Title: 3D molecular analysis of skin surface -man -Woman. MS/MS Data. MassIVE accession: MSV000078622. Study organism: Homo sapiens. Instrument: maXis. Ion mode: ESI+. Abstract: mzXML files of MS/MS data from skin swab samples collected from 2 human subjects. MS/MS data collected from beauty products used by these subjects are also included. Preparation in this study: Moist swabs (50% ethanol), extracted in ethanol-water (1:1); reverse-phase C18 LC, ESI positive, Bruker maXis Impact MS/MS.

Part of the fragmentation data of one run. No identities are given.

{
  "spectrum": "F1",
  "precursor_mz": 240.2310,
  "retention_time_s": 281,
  "peaks": [[78.0414,50],[90.0518,44],[109.1007,57],[130.0732,43],[132.9005,36],[137.8343,47],[141.0895,64],[147.1141,48],[161.0151,42],[163.0061,44],[163.0762,75],[172.9978,52],[183.1790,40],[190.1253,42],[191.1255,53],[199.0357,51],[202.1247,54],[202.7732,46],[221.1139,46],[221.1465,35],[223.1278,44],[227.0600,53],[230.0203,50],[233.8633,48],[240.2299,999]]
}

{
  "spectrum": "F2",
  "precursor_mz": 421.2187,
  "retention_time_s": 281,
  "peaks": [[123.0329,296],[128.9566,336],[133.0750,352],[133.0979,320],[159.9185,376],[189.0974,312],[190.1775,320],[193.0811,288],[205.0950,368],[221.1199,408],[235.0975,551],[251.0745,312],[277.0920,40],[277.3057,192],[305.1701,208],[321.6782,240],[333.1648,304],[343.2841,200],[347.1813,456],[373.7303,440],[389.1911,344],[391.2510,456],[397.3999,312],[405.2656,344],[414.1879,416],[415.2659,280],[418.3496,288],[419.1913,448],[419.2022,304],[419.2372,999],[419.2813,312],[421.2147,599]]
}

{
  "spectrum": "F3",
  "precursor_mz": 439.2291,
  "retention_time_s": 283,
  "peaks": [[100.9582,173],[101.0602,275],[102.0630,185],[121.0191,152],[123.0482,164],[133.1001,189],[161.1160,160],[169.0781,201],[171.1364,218],[177.1078,247],[199.1254,230],[253.1408,156],[263.1579,160],[267.1502,169],[275.0929,169],[283.1419,160],[293.1406,164],[316.1446,206],[318.2747,181],[324.0379,185],[336.0549,160],[339.6762,193],[360.1822,164],[368.1304,173],[374.8773,206],[406.7368,206],[419.2452,177],[421.2810,160],[421.3259,169],[436.2244,206],[436.2801,679],[437.1576,197],[437.2190,197],[437.2563,201],[437.2938,169],[439.2305,999]]
}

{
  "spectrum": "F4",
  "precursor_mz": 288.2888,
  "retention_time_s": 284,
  "peaks": [[87.9209,74],[106.0846,121],[109.0985,87],[123.0812,124],[144.1030,91],[148.1852,41],[151.0038,100],[170.1199,93],[171.0504,37],[181.0410,91],[194.1219,67],[195.0325,87],[198.1044,106],[217.0341,50],[225.1087,95],[231.1169,50],[238.2628,76],[241.2394,93],[245.1996,82],[249.1763,124],[257.0788,69],[259.0802,132],[269.1574,63],[271.1868,91],[273.1159,104],[286.2939,87],[288.2870,999]]
}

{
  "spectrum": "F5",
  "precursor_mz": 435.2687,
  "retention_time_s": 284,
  "peaks": [[93.0661,83],[106.0253,64],[123.0371,66],[124.0768,92],[129.0898,69],[133.0794,66],[153.1290,66],[171.1051,81],[177.0812,54],[184.0713,68],[199.1253,79],[213.0536,59],[213.0971,63],[221.1521,68],[227.1286,71],[261.1278,58],[265.1761,59],[266.1394,66],[277.1728,73],[333.2042,68],[337.9763,61],[347.1771,59],[365.0819,63],[365.9265,53],[377.1848,59],[377.2234,59],[379.3134,86],[381.1101,61],[400.4638,51],[415.2085,79],[416.1498,71],[417.2567,119],[433.2023,130],[433.2592,137],[433.2731,74],[435.2705,999]]
}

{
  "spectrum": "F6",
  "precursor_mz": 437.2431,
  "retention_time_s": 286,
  "peaks": [[89.9006,107],[95.9117,79],[102.1373,82],[105.0623,144],[133.0862,147],[145.0262,113],[146.0898,130],[147.1139,102],[155.1054,144],[183.1086,96],[191.1004,104],[210.0750,93],[225.0788,119],[228.1344,110],[237.0571,82],[275.1636,161],[295.1233,144],[307.7895,104],[317.1926,135],[323.1820,127],[337.1828,93],[340.3474,99],[345.0482,130],[347.9858,107],[385.8761,121],[399.2341,130],[401.2168,107],[404.2920,147],[407.0054,93],[410.2559,96],[417.2222,104],[417.2637,113],[419.2734,130],[421.2789,147],[434.2577,116],[435.2682,999]]
}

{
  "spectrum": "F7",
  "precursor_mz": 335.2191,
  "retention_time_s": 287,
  "peaks": [[121.0956,152],[138.1266,163],[167.9336,22],[185.0175,145],[211.1957,160],[215.1852,182],[232.2801,85],[233.1180,115],[235.0911,100],[242.8990,59],[251.7147,104],[265.1372,200],[272.0645,171],[277.8226,208],[281.2363,186],[283.2020,22],[289.1337,193],[290.1481,149],[315.1862,145],[317.0403,115],[317.2884,119],[319.1770,156],[333.1667,137],[333.2043,56],[335.2164,999]]
}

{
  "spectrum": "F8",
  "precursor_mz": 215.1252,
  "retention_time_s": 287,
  "peaks": [[105.0521,999],[155.0658,642],[174.9821,553],[180.0676,928],[184.1064,892],[193.0808,981],[198.1100,749],[213.1262,678]]
}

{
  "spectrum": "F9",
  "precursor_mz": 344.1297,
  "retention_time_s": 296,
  "peaks": [[88.0143,231],[102.0529,166],[106.0335,231],[111.0382,205],[113.0542,218],[153.0823,173],[155.0689,352],[156.0687,224],[166.9989,301],[174.0778,371],[192.1060,269],[207.0518,224],[207.1405,243],[211.0223,205],[212.0267,243],[217.1428,263],[227.2000,538],[228.2013,263],[237.2013,186],[240.2300,570],[251.0773,999],[252.0749,179],[255.0632,275],[256.9323,250],[273.0662,487],[293.1270,275],[302.0768,218],[307.1791,314],[318.2925,282],[323.0786,231],[325.0669,186],[327.2052,237],[340.8399,192],[341.2699,173],[342.1528,359],[344.1323,865]]
}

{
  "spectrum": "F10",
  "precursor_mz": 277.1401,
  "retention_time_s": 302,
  "peaks": [[104.8971,270],[108.0016,263],[123.1122,358],[174.1354,216],[193.9695,196],[213.0361,149],[213.9812,175],[216.1672,317],[223.1929,182],[232.1709,277],[233.1514,250],[251.1435,108],[259.1314,243],[275.1574,182],[277.1394,999]]
}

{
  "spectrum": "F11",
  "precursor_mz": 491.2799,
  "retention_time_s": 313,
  "peaks": [[109.0653,117],[123.1167,111],[171.1366,250],[200.1687,128],[203.1502,186],[239.1363,111],[243.2406,125],[249.1514,125],[251.8097,128],[263.1257,150],[271.1727,128],[281.2065,195],[303.2194,109],[351.2011,106],[361.2368,164],[416.1787,131],[426.2544,161],[429.0240,131],[433.2884,109],[438.9321,178],[458.2776,111],[461.2988,122],[466.9150,125],[471.3546,128],[476.2755,181],[480.2708,109],[484.7733,170],[485.3212,195],[488.2915,234],[488.8260,106],[489.0504,122],[489.2637,999],[489.7681,278],[491.2779,278]]
}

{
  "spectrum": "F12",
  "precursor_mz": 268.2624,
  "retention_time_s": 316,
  "peaks": [[82.0113,83],[97.0593,146],[124.9497,113],[135.8928,71],[143.1036,95],[144.9905,56],[150.0298,77],[151.9985,45],[169.1145,95],[190.0266,122],[190.9935,80],[207.2066,107],[225.1180,131],[231.2655,56],[245.1003,134],[251.0934,116],[264.8395,122],[268.2623,999]]
}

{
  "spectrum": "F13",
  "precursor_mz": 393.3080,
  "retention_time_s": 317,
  "peaks": [[91.0157,73],[110.0778,128],[113.0543,79],[123.0397,97],[123.1190,75],[126.0511,70],[149.0224,90],[167.0299,90],[167.1019,66],[181.1189,106],[225.1120,66],[235.1830,117],[268.2608,90],[276.9944,70],[290.2625,81],[317.1754,81],[335.1620,108],[335.3223,97],[336.3143,75],[345.2004,106],[348.4210,75],[351.1678,84],[368.3484,99],[372.1508,66],[373.2266,66],[373.2957,44],[374.1922,59],[375.2091,33],[377.2588,88],[385.6580,99],[390.2755,62],[391.1566,77],[391.2033,95],[391.3770,73],[393.3094,999]]
}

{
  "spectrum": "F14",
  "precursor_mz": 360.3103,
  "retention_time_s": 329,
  "peaks": [[132.1003,252],[139.1506,27],[163.0796,135],[195.0715,114],[195.1021,30],[202.1500,141],[209.0611,70],[211.0686,76],[217.1368,89],[255.2189,97],[280.0862,84],[280.2860,89],[293.1849,111],[309.1633,130],[313.1660,103],[316.6649,125],[321.2711,108],[323.0284,108],[324.7655,125],[327.2123,122],[333.2008,87],[341.1669,65],[343.1879,100],[343.2395,79],[345.2962,114],[347.0290,49],[358.3226,106],[360.3081,999]]
}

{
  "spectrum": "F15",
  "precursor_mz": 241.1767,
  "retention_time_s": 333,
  "peaks": [[104.9970,152],[122.9180,137],[163.0720,171],[181.0839,156],[191.0702,48],[195.0409,156],[195.1183,178],[198.9653,175],[199.1310,167],[207.0603,85],[207.1595,119],[209.0984,85],[210.9211,97],[239.0864,141],[239.1515,186],[241.1745,999]]
}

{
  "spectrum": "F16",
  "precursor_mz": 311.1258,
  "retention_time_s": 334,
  "peaks": [[105.0644,145],[119.0871,126],[129.0876,95],[135.0429,141],[137.1321,111],[138.0939,52],[142.9346,535],[219.1591,37],[224.9835,138],[237.0880,178],[249.1954,89],[263.0966,132],[275.2019,89],[292.2079,135],[293.2102,157],[295.2194,101],[308.1949,166],[309.1639,172],[309.1968,132],[311.1260,999]]
}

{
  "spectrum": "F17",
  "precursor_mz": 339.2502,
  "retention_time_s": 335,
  "peaks": [[94.0170,66],[119.1067,42],[167.0709,88],[184.0715,64],[184.8634,70],[207.1320,73],[213.8009,42],[234.9906,51],[237.1523,51],[262.9127,42],[265.2087,62],[267.1307,54],[269.0598,67],[279.1911,51],[280.1296,62],[281.1497,50],[282.1650,62],[295.2296,41],[299.1612,64],[302.2913,56],[305.0969,45],[305.2186,54],[315.3419,89],[316.6650,45],[320.0525,50],[323.1144,64],[324.1060,50],[332.2607,48],[333.0883,56],[336.2775,60],[337.1028,999],[337.1576,51],[337.2032,59],[337.2343,59],[337.2709,64],[339.2521,756]]
}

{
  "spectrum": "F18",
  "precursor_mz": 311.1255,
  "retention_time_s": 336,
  "peaks": [[107.8591,51],[111.0781,77],[129.0628,53],[135.0399,57],[135.0774,80],[139.1108,74],[141.1273,59],[142.9387,220],[143.0702,66],[144.9353,50],[153.9800,56],[156.1086,83],[179.1024,62],[183.1008,66],[194.1194,62],[200.1124,72],[205.1178,65],[215.1358,69],[222.1449,68],[227.0689,65],[257.1877,68],[261.1314,72],[266.2209,56],[267.0333,53],[271.2547,56],[273.1162,89],[274.1763,66],[275.1063,95],[291.1883,59],[294.2260,83],[295.2298,57],[296.2291,56],[296.2863,56],[308.2929,68],[309.1251,51],[311.1254,999]]
}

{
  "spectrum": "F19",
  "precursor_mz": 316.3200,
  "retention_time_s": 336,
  "peaks": [[105.0298,132],[121.1396,70],[122.8740,45],[149.0577,304],[163.1446,97],[185.2208,52],[192.0041,95],[194.1527,90],[217.7944,77],[221.1139,60],[228.7634,100],[242.9986,62],[243.2065,92],[245.1999,82],[245.2997,65],[255.9413,80],[264.2407,100],[280.2363,65],[282.2521,80],[292.8990,145],[296.3078,125],[298.3036,112],[301.0471,32],[301.2094,87],[314.3040,97],[316.3225,999]]
}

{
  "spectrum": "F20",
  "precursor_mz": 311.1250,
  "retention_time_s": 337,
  "peaks": [[81.9770,85],[102.9214,104],[125.0899,77],[142.9348,543],[144.9322,106],[148.0038,77],[149.0078,112],[151.0334,83],[153.8961,85],[161.0858,77],[171.0923,108],[173.0109,77],[201.0144,73],[203.0567,77],[211.1729,77],[213.1265,81],[224.0655,97],[232.2077,70],[249.1851,79],[251.1344,87],[253.1379,73],[253.2550,87],[257.1973,108],[268.2770,124],[270.0990,83],[272.2586,91],[276.8685,79],[277.2063,75],[286.1202,104],[289.1544,73],[293.2148,176],[296.2360,81],[303.0705,87],[309.1335,164],[309.1962,83],[311.1261,999]]
}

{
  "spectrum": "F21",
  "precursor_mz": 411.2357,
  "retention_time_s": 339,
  "peaks": [[159.1141,150],[159.8253,90],[219.1710,130],[245.2310,87],[245.9639,90],[260.7616,39],[261.0316,71],[273.1837,161],[277.1764,181],[281.8643,177],[282.2721,189],[293.2089,122],[324.1742,220],[330.1674,161],[348.1608,55],[351.1302,98],[353.1730,138],[356.2107,90],[358.2700,185],[361.2746,126],[365.2306,165],[375.2590,181],[407.1987,90],[409.1808,145],[409.2090,153],[409.3016,157],[411.2332,999]]
}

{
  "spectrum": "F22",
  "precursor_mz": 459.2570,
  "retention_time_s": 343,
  "peaks": [[75.8938,46],[125.0542,45],[155.1403,62],[177.8793,44],[199.1650,272],[200.1683,75],[201.1271,43],[201.1638,56],[285.1648,50],[295.7085,51],[337.1015,56],[353.1467,43],[367.2184,53],[373.1378,45],[382.2223,55],[388.0217,45],[415.3954,48],[435.2166,41],[448.2553,55],[450.7004,44],[453.9212,44],[456.1924,43],[456.7672,46],[457.2725,67],[457.7409,62],[459.2550,999]]
}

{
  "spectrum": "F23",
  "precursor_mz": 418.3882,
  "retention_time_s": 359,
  "peaks": [[154.9370,207],[166.0588,124],[180.1584,118],[193.9113,95],[207.0917,150],[207.1203,105],[234.1187,118],[240.1125,175],[251.1971,150],[268.2929,102],[273.1520,121],[286.3083,134],[292.1905,146],[293.2426,191],[303.1566,140],[308.2016,175],[312.3274,277],[319.1236,188],[320.1874,140],[336.0181,137],[339.0930,105],[349.1451,143],[356.3466,140],[357.3511,111],[358.1490,153],[358.3675,162],[369.1694,159],[383.2225,83],[388.1939,140],[394.6706,150],[399.2339,127],[405.6576,169],[416.2472,102],[418.3886,999]]
}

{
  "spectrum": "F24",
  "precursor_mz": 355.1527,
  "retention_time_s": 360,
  "peaks": [[131.0895,121],[142.9296,73],[151.1530,81],[153.9576,129],[154.9221,94],[167.0322,73],[175.1453,135],[182.0868,83],[193.1776,97],[220.2091,97],[249.0318,118],[250.2581,86],[259.2564,151],[269.2494,132],[282.9242,83],[283.2724,132],[295.2021,102],[296.2904,197],[297.2674,151],[298.2770,70],[303.3127,97],[310.1613,83],[312.1411,113],[313.1808,197],[313.2144,145],[313.2884,97],[331.3144,86],[333.1026,83],[333.2007,86],[335.1724,124],[336.1714,105],[337.2450,97],[338.3350,210],[339.1848,110],[353.2512,132],[355.1514,999]]
}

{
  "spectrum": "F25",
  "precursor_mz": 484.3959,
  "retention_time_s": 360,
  "peaks": [[96.9906,221],[121.0584,215],[123.0769,317],[137.0598,293],[143.0796,239],[177.1103,227],[195.1020,251],[200.0981,299],[223.1394,191],[225.1535,215],[233.0664,317],[246.8540,191],[273.1422,281],[286.1064,221],[288.0350,341],[293.1439,197],[297.1096,239],[309.1947,269],[316.1833,293],[359.2195,227],[384.7239,197],[385.1886,281],[386.2399,233],[411.2240,209],[425.1290,263],[433.2880,191],[438.1940,203],[443.1485,209],[451.2961,317],[469.2438,329],[480.9509,329],[481.3132,359],[482.2679,233],[484.3937,999]]
}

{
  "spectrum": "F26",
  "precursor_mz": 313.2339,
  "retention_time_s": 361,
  "peaks": [[90.0083,27],[106.0828,198],[113.0648,130],[134.9988,68],[149.1292,112],[179.8249,71],[182.9635,98],[185.0258,88],[185.1071,54],[187.2086,73],[193.0865,27],[193.8810,54],[219.2005,107],[220.0203,32],[255.2350,85],[271.1700,103],[275.1954,81],[286.1268,107],[298.2258,29],[311.1804,110],[311.2350,88],[313.2347,999]]
}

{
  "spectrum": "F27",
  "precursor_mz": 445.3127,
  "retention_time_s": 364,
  "peaks": [[109.1007,67],[133.0795,69],[174.0805,90],[178.9054,81],[179.0971,79],[189.0867,67],[191.9214,104],[217.1927,67],[241.1223,73],[248.0345,79],[248.0627,65],[278.2941,69],[289.1780,85],[294.3141,96],[302.8280,85],[310.3054,73],[325.4044,69],[327.1442,71],[333.2374,81],[338.3296,98],[353.8803,79],[356.1413,85],[383.1724,83],[385.2047,81],[387.1130,65],[388.2645,65],[397.2213,71],[427.5127,85],[429.3375,81],[431.2033,79],[442.7554,75],[443.3292,83],[445.3121,999]]
}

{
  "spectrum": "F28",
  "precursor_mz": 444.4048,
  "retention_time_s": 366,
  "peaks": [[102.0992,73],[132.0964,77],[145.0911,75],[184.9473,75],[208.2075,70],[222.9702,51],[252.2520,55],[255.0477,90],[260.1065,72],[261.1024,44],[291.1984,75],[310.3053,68],[321.1750,66],[323.3506,56],[326.1946,78],[338.3474,80],[338.3902,68],[341.9394,48],[342.2412,44],[357.1409,55],[360.1483,51],[365.1469,48],[382.3625,70],[386.2325,68],[389.1556,99],[390.1691,78],[402.2544,56],[405.1813,58],[422.1639,78],[424.3297,58],[425.7205,85],[427.2863,61],[429.2343,80],[438.3652,48],[441.7676,51],[444.4007,999]]
}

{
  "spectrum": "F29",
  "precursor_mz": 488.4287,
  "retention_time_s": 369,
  "peaks": [[159.0789,167],[161.0579,121],[165.1549,129],[187.1078,121],[213.2426,110],[217.0841,112],[221.1284,126],[254.2534,121],[266.0584,110],[279.8298,159],[304.6972,170],[320.1841,132],[320.3408,123],[333.1863,140],[338.3392,626],[339.3482,255],[359.6876,118],[365.2380,129],[383.1559,178],[392.3260,115],[424.1778,115],[425.1703,135],[427.1751,112],[430.1375,118],[437.1617,121],[458.7377,123],[461.7475,115],[468.3349,115],[470.4130,220],[471.3501,123],[472.3400,112],[485.2815,145],[486.2728,123],[486.4132,135],[486.7073,132],[488.4315,999]]
}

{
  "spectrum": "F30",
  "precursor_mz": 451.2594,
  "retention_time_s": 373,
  "peaks": [[133.0865,51],[192.1036,55],[195.0996,48],[204.0818,60],[210.1130,44],[217.1055,52],[227.2009,169],[228.1981,57],[235.1648,43],[263.9305,47],[273.2152,43],[277.1535,52],[283.1658,53],[285.1518,65],[289.1953,59],[307.6716,52],[351.7238,64],[360.7041,63],[362.2175,47],[365.1329,106],[388.2066,51],[407.1751,44],[409.1260,70],[426.7563,46],[429.1400,47],[433.7655,46],[440.2636,74],[440.7648,77],[448.2583,55],[448.7581,50],[449.2881,150],[451.2578,999]]
}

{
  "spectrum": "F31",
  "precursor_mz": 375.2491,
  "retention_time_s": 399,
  "peaks": [[134.0548,77],[134.9989,96],[151.0946,151],[178.0892,132],[203.0539,143],[209.0527,124],[229.9631,96],[253.1538,69],[259.2601,19],[259.8083,94],[273.1657,94],[297.2782,99],[300.2088,124],[301.1750,55],[303.1226,88],[313.2995,129],[318.1154,151],[344.2103,96],[353.7046,143],[355.1320,69],[355.4395,19],[368.1920,102],[371.8477,129],[373.2290,193],[373.2651,63],[373.3497,88],[375.2473,999]]
}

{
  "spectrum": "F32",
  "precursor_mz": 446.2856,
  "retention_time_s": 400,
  "peaks": [[109.0965,190],[132.0965,169],[173.1549,198],[177.1132,178],[183.1008,206],[185.1071,132],[254.7964,219],[259.0773,161],[265.1310,169],[270.0727,178],[275.1591,132],[293.1714,140],[313.2499,140],[325.0993,169],[337.2673,153],[352.2051,182],[352.9412,161],[385.2007,165],[389.7486,145],[405.2334,178],[419.2332,186],[422.7570,182],[428.2454,165],[428.3278,182],[431.2735,132],[431.3686,136],[431.9102,190],[435.3040,186],[439.8123,198],[443.3276,582],[444.1239,149],[444.3333,318],[446.2824,999]]
}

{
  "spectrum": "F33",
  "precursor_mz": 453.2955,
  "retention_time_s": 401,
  "peaks": [[102.0610,103],[109.0924,62],[156.0091,69],[210.1865,83],[227.2009,84],[228.2009,66],[243.1489,91],[247.1639,98],[249.1892,67],[267.1666,61],[268.2216,99],[270.0629,67],[271.1661,83],[287.1747,69],[341.0716,94],[362.2285,86],[370.1056,128],[393.1465,66],[397.2649,62],[426.4887,64],[432.2411,59],[433.3009,101],[434.1754,101],[442.2953,179],[442.8071,77],[443.8112,61],[450.8105,83],[453.2923,999]]
}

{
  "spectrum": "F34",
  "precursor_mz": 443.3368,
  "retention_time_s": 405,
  "peaks": [[109.1007,76],[129.0990,85],[133.0818,78],[134.0893,99],[139.0451,51],[163.1153,102],[165.0809,91],[177.1132,99],[202.0851,80],[214.0980,95],[228.9681,108],[256.1356,104],[304.1558,76],[315.1478,72],[325.1460,91],[335.2530,91],[347.1776,76],[347.2851,70],[351.1938,127],[355.2105,80],[371.2299,87],[385.1660,142],[391.1014,70],[401.1536,91],[405.7304,99],[424.3257,61],[424.7316,135],[425.2978,99],[437.7739,80],[441.3260,78],[441.5001,87],[443.3322,999]]
}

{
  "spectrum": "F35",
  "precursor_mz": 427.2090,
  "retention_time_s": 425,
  "peaks": [[109.9485,93],[127.1103,110],[134.9990,60],[142.9347,100],[173.1263,73],[181.0789,158],[194.0559,73],[239.1059,143],[246.2890,73],[267.0889,83],[282.9148,70],[286.0397,113],[290.1267,103],[311.2811,88],[324.3216,63],[334.2849,93],[350.3221,85],[367.2801,130],[381.2121,63],[384.3932,108],[385.1915,113],[386.2096,85],[387.3681,85],[410.2731,33],[424.2811,98],[425.2162,115],[425.2450,125],[425.2823,128],[427.2060,999]]
}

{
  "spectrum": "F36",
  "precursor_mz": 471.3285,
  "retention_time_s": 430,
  "peaks": [[91.0462,69],[109.0946,57],[132.9879,69],[135.0036,83],[157.0975,73],[195.1303,81],[203.1307,71],[215.0428,46],[255.2259,64],[263.1553,57],[281.1870,64],[285.2763,85],[307.0786,51],[311.2882,54],[315.1871,64],[332.9510,59],[348.8264,57],[359.0093,47],[359.7072,81],[367.6693,73],[377.1859,63],[387.0314,51],[387.8031,64],[408.2965,64],[409.8944,59],[419.3643,56],[422.7373,66],[425.1138,49],[431.2370,86],[452.4945,61],[463.7949,63],[468.4436,74],[469.3112,115],[469.3850,57],[469.4183,59],[471.3293,999]]
}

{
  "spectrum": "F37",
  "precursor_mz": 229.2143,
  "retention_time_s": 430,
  "peaks": [[95.0777,34],[96.0855,86],[99.1212,115],[103.0705,125],[117.0934,115],[141.9325,154],[144.1030,79],[153.1245,58],[167.1433,82],[173.1473,89],[174.0913,122],[191.2000,110],[204.9756,79],[212.1373,120],[227.0783,46],[227.1443,84],[229.2120,999]]
}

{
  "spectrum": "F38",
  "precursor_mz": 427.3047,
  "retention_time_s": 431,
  "peaks": [[117.0870,44],[151.0933,52],[155.1010,43],[185.1182,85],[197.2320,40],[204.7962,34],[232.9242,39],[286.8043,44],[307.9650,57],[324.3073,19],[347.3114,258],[348.3197,54],[351.6830,54],[354.3302,45],[360.0319,27],[365.2959,19],[366.2800,71],[367.0438,40],[376.3940,56],[382.3204,69],[390.2209,43],[393.2656,37],[393.8578,43],[407.3561,45],[409.3024,55],[410.2894,40],[423.0606,29],[423.7690,34],[424.5108,30],[425.2040,32],[425.2832,46],[425.3474,50],[427.3008,999]]
}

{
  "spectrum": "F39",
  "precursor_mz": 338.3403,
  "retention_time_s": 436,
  "peaks": [[109.0945,193],[125.0921,229],[137.1368,229],[149.1342,276],[184.1634,172],[191.1723,198],[192.1752,255],[205.1939,234],[207.1064,229],[207.8574,156],[222.2251,198],[240.2301,125],[254.2505,198],[266.2567,94],[268.2640,208],[295.1922,177],[303.3011,250],[321.3185,999],[322.3174,166],[336.2811,219],[338.3374,962]]
}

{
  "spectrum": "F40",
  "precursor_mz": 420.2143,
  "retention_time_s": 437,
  "peaks": [[119.0222,29],[219.1272,87],[231.1357,115],[233.0731,66],[235.7391,95],[236.1732,70],[239.1490,82],[243.1604,23],[250.0794,84],[252.0755,66],[255.2196,74],[272.7912,93],[274.1108,56],[284.1548,66],[284.9504,76],[291.1854,82],[304.7744,62],[317.2857,107],[323.1115,87],[341.1898,54],[353.2747,66],[373.9425,78],[375.2598,111],[382.2348,56],[401.3416,51],[402.2631,49],[416.2729,14],[418.2729,64],[420.2131,999]]
}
